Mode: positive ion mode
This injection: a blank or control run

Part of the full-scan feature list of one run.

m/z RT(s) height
118.091 1650 1.8e4
226.107 1650 1.1e4
103.051 1650 1.0e4
131.056 1650 1.0e4
172.129 1650 8.9e3
270.242 1650 7.7e3
132.081 1650 7.2e3
202.144 1652 1.4e4
112.062 1652 1.3e4
226.083 1652 1.1e4
170.056 1652 9.9e3
210.134 1652 9.6e3
135.055 1652 9.3e3
173.080 1654 1.7e4
235.180 1654 1.5e4
182.118 1654 1.4e4
167.107 1654 1.2e4
112.040 1654 1.0e4
179.056 1654 1.0e4
182.154 1654 8.0e3
681.482 1656 1.4e4
205.146 1656 1.2e4
182.018 1656 1.2e4
156.065 1656 1.1e4
297.159 1656 1.1e4
193.999 1656 1.1e4
130.154 1660 1.9e4
118.083 1660 1.7e4
283.175 1660 1.1e4
221.165 1660 9.5e3
336.052 1662 1.2e4
243.081 1662 1.0e4
126.078 1664 1.2e4
203.081 1664 1.1e4
190.107 1664 7.4e3
89.060 1665 1.5e4
371.028 1665 1.0e4
131.156 1665 9.6e3
99.056 1667 1.1e5
212.105 1667 2.2e4
130.164 1667 1.8e4
135.117 1667 1.1e4
79.042 1667 9.9e3
209.128 1667 9.2e3
